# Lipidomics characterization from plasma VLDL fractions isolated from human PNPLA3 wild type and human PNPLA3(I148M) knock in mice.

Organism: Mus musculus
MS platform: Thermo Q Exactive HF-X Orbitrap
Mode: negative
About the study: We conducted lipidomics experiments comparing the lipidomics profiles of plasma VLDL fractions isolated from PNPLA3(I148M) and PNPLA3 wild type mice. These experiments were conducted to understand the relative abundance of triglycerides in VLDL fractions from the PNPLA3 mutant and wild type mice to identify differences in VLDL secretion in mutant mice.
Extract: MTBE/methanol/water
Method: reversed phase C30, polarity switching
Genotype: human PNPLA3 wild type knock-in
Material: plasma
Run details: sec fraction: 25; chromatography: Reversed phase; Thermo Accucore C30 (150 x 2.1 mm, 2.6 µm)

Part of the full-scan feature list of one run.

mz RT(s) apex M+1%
294.9536 574 7.6e4 -
568.8928 575 1.0e5 -
249.9639 576 9.8e4 -
579.3909 576 8.7e4 -
590.8979 577 7.5e4 -
466.9448 577 6.6e4 -
562.8746 577 8.0e4 -
642.8070 577 7.3e4 -
403.0930 577 6.2e4 -
301.5271 580 6.7e4 -
249.9640 581 9.3e4 -
353.9547 582 9.9e4 -
219.0983 584 9.3e4 -
330.1118 584 8.2e4 -
838.9481 584 8.0e4 -
414.9851 584 7.4e4 -
245.9889 584 7.3e4 -
248.8300 585 1.1e5 -
472.9361 585 8.4e4 -
590.8974 585 7.2e4 -
362.9413 586 7.7e4 -
393.9434 587 8.1e4 -
582.8822 587 7.0e4 -
452.9231 588 1.3e5 -
359.1082 588 7.9e4 -
372.1274 588 7.0e4 -
456.8970 588 6.7e4 -
726.6455 589 9.5e4 -
243.0604 589 9.2e4 -
343.1241 590 8.8e4 -
224.8628 591 1.1e5 -
458.8943 591 6.5e4 -
334.0262 591 6.2e4 -
466.9445 592 6.6e4 -
640.8099 592 6.0e4 -
212.9874 592 5.9e4 -
350.8676 593 2.1e5 -
562.8743 593 1.4e5 -
393.9436 595 7.3e4 -
219.0983 596 6.6e4 -
550.9448 596 6.3e4 -
325.1842 596 6.3e4 -
208.0725 597 9.6e4 -
249.9637 597 7.1e4 -
540.8575 598 9.1e4 -
814.6014 599 6.9e4 -
331.9730 600 1.7e5 -
280.0900 600 7.2e4 -
362.8762 600 6.4e4 -
249.0097 600 1.7e5 -
248.8282 600 1.1e5 -
482.9576 600 8.4e4 -
249.1178 601 1.1e5 -
299.0979 601 9.6e4 -
403.0930 601 6.0e4 -
582.9083 602 7.7e4 -
560.8761 604 1.9e5 -
236.9298 605 1.0e5 -
372.1273 605 7.2e4 -
362.9414 605 7.2e4 -
472.9359 605 7.0e4 -
762.6023 608 7.3e4 -
582.8819 609 7.4e4 -
640.8101 609 7.4e4 -
325.1845 611 7.8e4 -
249.9640 612 1.0e5 -
280.0899 612 7.5e4 -
514.9212 612 7.1e4 -
550.8807 613 9.5e4 -
237.0756 613 7.0e4 -
769.5722 614 1.4e5 -
756.9455 614 7.2e4 -
267.0678 615 8.8e4 -
652.8285 615 7.1e4 -
359.1080 617 9.4e4 -
301.5270 617 6.1e4 -
262.9895 618 1.3e5 -
482.9575 618 9.8e4 -
248.9493 619 2.5e5 -
467.9481 621 8.6e4 -
249.9638 621 7.8e4 -
552.9425 621 7.8e4 -
719.5358 622 1.3e5 -
250.9804 622 9.6e4 -
850.5453 622 7.2e4 -
334.0263 622 6.4e4 -
403.0930 623 9.9e4 -
726.6458 623 9.1e4 -
294.9537 623 9.8e4 -
353.9546 623 9.5e4 -
735.5820 623 7.0e4 -
287.0695 624 8.3e4 -
219.0983 624 6.7e4 -
610.8422 624 6.4e4 -
346.9974 625 8.0e4 -
249.0098 626 1.8e5 -
770.5758 627 9.6e4 -
372.1272 628 6.4e4 -
824.5459 629 1.6e5 -
224.8664 629 1.4e5 -
330.1119 629 7.9e4 -
253.1448 629 6.4e4 -
248.9369 630 1.6e5 -
702.5875 631 1.7e5 -
249.9640 631 9.0e4 -
534.9312 631 6.9e4 -
845.5897 632 9.0e4 -
634.8806 632 6.7e4 -
212.9647 633 6.3e4 -
624.8598 634 9.9e4 -
838.9482 635 9.2e4 -
582.9088 635 7.9e4 -
230.0414 635 6.9e4 -
231.0484 635 6.0e4 -
372.1270 636 6.6e4 -
209.1538 636 6.2e4 -
764.5518 637 2.6e5 46
243.0606 637 7.0e4 -
369.1028 637 6.8e4 -
455.1516 637 6.1e4 -
848.5464 638 2.3e5 74
248.8305 638 1.2e5 -
208.0725 638 9.7e4 -
357.0645 638 7.2e4 -
898.5608 639 1.2e5 65
350.8673 640 1.2e5 -
562.8745 640 9.5e4 -
237.0755 640 7.9e4 -
248.8271 641 1.2e5 -
652.8285 641 1.0e5 -
688.9567 641 6.8e4 -
236.9298 642 9.0e4 -
610.8427 642 8.6e4 -
642.8066 643 7.0e4 -
249.9639 644 1.2e5 -
500.9064 644 8.1e4 -
280.0898 644 7.7e4 -
300.0821 644 7.1e4 -
311.1690 644 6.9e4 -
325.1844 645 8.0e4 -
362.8760 646 6.1e4 -
484.9543 647 9.0e4 -
756.9458 647 6.6e4 -
353.9547 650 1.1e5 -
443.1512 650 9.1e4 -
726.6458 650 9.1e4 -
550.9445 650 8.9e4 -
267.0679 651 8.9e4 -
249.9639 651 8.5e4 -
500.9063 651 7.8e4 -
230.0414 651 6.7e4 -
317.0967 653 6.0e4 -
702.5881 654 6.5e4 -
249.9637 654 1.2e5 -
735.5817 654 8.5e4 -
355.0873 654 6.5e4 -
540.9240 655 6.0e4 -
458.8943 656 7.9e4 -
287.0985 656 5.9e4 -
224.8640 657 1.4e5 -
652.8286 657 1.0e5 -
285.9091 658 7.1e4 -
845.5898 659 1.1e5 -
248.9493 660 2.3e5 -
249.1164 660 1.2e5 -
250.1591 660 1.1e5 -
514.9218 660 7.0e4 -
219.0983 661 8.9e4 -
652.4559 661 6.7e4 -
212.9648 662 7.2e4 -
249.0092 664 1.9e5 -
774.5298 665 1.3e5 -
311.1691 665 8.7e4 -
552.9424 665 7.7e4 -
484.9549 666 9.0e4 -
243.0605 666 8.1e4 -
556.8728 666 7.1e4 -
384.9484 667 8.8e4 -
582.8816 667 8.6e4 -
640.8097 667 8.2e4 -
881.5195 668 1.3e5 81
838.9481 668 9.1e4 -
280.0898 668 8.2e4 -
249.1203 669 9.6e4 -
616.8706 669 6.3e4 -
358.8993 670 1.7e5 -
350.8676 670 1.1e5 -
562.8738 670 1.1e5 -
560.8759 671 2.7e5 -
250.9804 672 7.7e4 -
248.9493 676 2.3e5 -
396.8915 676 7.3e4 -
735.5830 676 6.3e4 -
310.9311 677 1.8e5 -
290.1195 677 7.1e4 -
224.8661 678 1.4e5 -
848.5459 678 1.1e5 -
836.5453 679 9.1e4 -
249.0100 680 1.6e5 -
500.9065 680 7.0e4 -
762.6017 680 6.5e4 -
236.9298 681 8.3e4 -
300.0815 681 6.6e4 -
610.8425 682 8.7e4 -
640.8106 682 6.5e4 -
602.8531 683 6.6e4 -
393.9430 683 6.0e4 -
224.8629 684 1.3e5 -
778.5690 684 1.1e5 -
357.0643 684 1.0e5 -
372.1272 684 9.1e4 -
642.8071 684 8.4e4 -
415.9250 684 7.3e4 -
514.8936 684 1.2e5 -
249.9640 684 1.1e5 -
346.9972 684 1.0e5 -
369.1030 684 9.1e4 -
317.0966 684 8.4e4 -
287.0693 684 6.0e4 -
249.1200 685 9.1e4 -
287.0983 685 6.8e4 -
582.9087 687 7.5e4 -
688.9583 687 7.4e4 -
403.0931 688 1.0e5 -
247.7959 688 9.9e4 -
237.0756 688 9.3e4 -
925.5077 689 7.6e4 -
224.8660 690 1.5e5 -
840.9453 690 6.9e4 -
253.1446 690 6.7e4 -
362.9411 690 6.6e4 -
472.9358 691 6.0e4 -
219.0983 691 6.9e4 -
763.5623 692 1.0e5 -
552.9426 692 8.5e4 -
301.5263 692 7.1e4 -
439.8893 692 7.1e4 -
534.9315 692 6.2e4 -
393.9433 692 5.9e4 -
507.2078 693 8.7e4 -
212.9650 693 6.1e4 -
304.9143 694 8.3e4 -
229.0491 694 6.5e4 -
280.0899 695 7.7e4 -
838.9482 695 7.5e4 -
249.9640 696 1.2e5 -
248.9322 696 1.2e5 -
536.8636 696 7.9e4 -
814.6010 696 6.9e4 -
514.9206 696 5.9e4 -
253.1447 699 6.9e4 -
294.9538 699 9.3e4 -
287.0694 699 7.9e4 -
542.8538 699 6.6e4 -
458.8943 700 8.6e4 -
287.0983 700 6.2e4 -
228.9053 701 8.8e4 -
248.9493 702 2.4e5 -
243.0604 702 9.3e4 -
756.9448 702 8.3e4 -
397.3690 702 6.8e4 -
453.4317 702 5.9e4 -
227.0280 703 6.9e4 -
257.9394 705 1.4e5 -
362.8761 706 7.1e4 -
249.1174 706 1.0e5 -
384.9484 706 7.9e4 -
859.5357 708 2.4e5 46
560.8764 708 2.2e5 -
350.8673 708 1.2e5 -
312.9111 708 1.2e5 -
838.9482 708 8.7e4 -
439.4155 708 6.8e4 -
224.8630 709 1.5e5 -
248.7293 709 1.1e5 -
726.6453 709 8.0e4 -
230.0413 709 7.8e4 -
362.9415 711 8.7e4 -
237.0757 711 7.8e4 -
236.9298 712 8.0e4 -
735.5825 714 7.7e4 -
399.9600 714 7.1e4 -
249.0233 714 1.8e5 -
249.0140 714 1.0e5 -
590.8980 714 6.5e4 -
883.5355 716 1.0e5 -
294.9537 718 1.2e5 -
304.9143 718 9.2e4 -
218.0780 718 8.0e4 -
582.8820 718 7.7e4 -
788.5465 719 2.2e5 66
413.0903 720 6.1e4 -
720.5909 721 1.8e5 -
243.0604 722 9.7e4 -
587.9068 722 6.1e4 -
224.8670 722 1.2e5 -
812.6285 723 1.1e5 -
362.9410 723 7.1e4 -
756.9454 723 6.7e4 -
411.3851 723 6.4e4 -
747.6116 724 1.7e5 -
228.9053 724 1.1e5 -
325.1843 724 6.8e4 -
202.9178 724 6.1e4 -
248.9493 726 2.7e5 -
249.9640 726 1.4e5 -
814.5618 726 1.2e5 -
357.0641 726 1.2e5 -
248.9322 726 8.3e4 -
248.8277 727 1.1e5 -
859.5359 727 1.1e5 -
624.8595 727 9.8e4 -
590.8981 727 8.3e4 -
644.8045 727 6.6e4 -
357.2268 727 6.0e4 -
570.8906 728 2.6e5 -
536.9294 728 1.9e5 -
249.0090 728 1.7e5 -
640.8103 728 1.1e5 -
760.5585 728 9.9e4 -
604.8518 729 2.1e5 -
550.9455 729 1.4e5 -
299.9192 729 1.2e5 -
699.6187 729 1.0e5 -
732.6263 729 8.2e4 -
638.8130 729 7.5e4 -
600.9195 729 7.0e4 -
654.8258 730 1.6e5 -
815.6047 730 7.7e4 -
245.9889 730 7.7e4 -
618.8677 730 2.2e5 -
815.5565 730 2.1e5 61
538.9265 730 1.7e5 -
850.6576 730 1.5e5 -
854.5740 730 1.5e5 -
656.8229 730 1.4e5 -
212.8915 730 1.1e5 -
933.5744 730 1.1e5 -
582.9091 730 1.0e5 -
358.0871 730 7.8e4 -
634.8811 730 7.3e4 -
986.5369 731 2.1e5 81
790.5413 731 1.8e5 -
560.8762 731 1.6e5 -
687.5449 731 1.5e5 -
212.6465 731 1.4e5 -
610.8425 731 9.5e4 -
212.8970 731 8.6e4 -
616.8706 731 8.2e4 -
329.1582 731 7.0e4 -
981.5225 731 6.6e4 -
212.6401 732 2.0e5 -
574.8849 732 2.0e5 -
779.6416 732 9.3e4 -
576.8820 732 8.6e4 -
219.0983 732 8.6e4 -
642.8073 732 7.5e4 -
840.5334 733 1.3e5 -
552.9427 733 1.1e5 -
652.8285 733 8.6e4 -
383.3534 733 7.8e4 -
543.0281 733 6.3e4 -
980.5200 734 1.1e5 -
221.1541 734 9.2e4 -
750.5309 734 9.0e4 -
216.1176 734 7.4e4 -
1054.5245 735 1.4e5 -
507.9005 735 1.1e5 -
753.5427 736 1.4e5 54
534.9305 736 1.3e5 -
727.6014 736 1.1e5 -
467.4474 736 8.4e4 -
422.9368 736 1.3e5 -
622.7968 736 1.0e5 -
434.9810 736 9.1e4 -
1096.2408 736 8.7e4 -
542.8556 737 2.2e5 -
505.9037 737 1.7e5 -
944.5649 737 9.2e4 -
467.9484 737 8.1e4 -
486.9521 738 2.5e5 -
1093.2420 738 1.6e5 -
470.9134 738 1.6e5 -
462.8888 738 1.1e5 -
600.8544 738 1.1e5 -
598.8573 738 9.7e4 -
510.8906 738 7.1e4 -
239.0595 739 2.5e5 -
472.9109 739 2.5e5 -
572.8223 739 2.0e5 -
532.9317 739 1.6e5 -
223.0282 739 1.6e5 -
553.8805 739 1.5e5 -
331.1128 739 1.5e5 -
294.1794 739 1.4e5 -
538.8371 739 1.4e5 -
313.0787 739 1.3e5 -
496.8504 739 1.2e5 -
1095.2425 739 1.0e5 -
285.9091 739 8.3e4 -
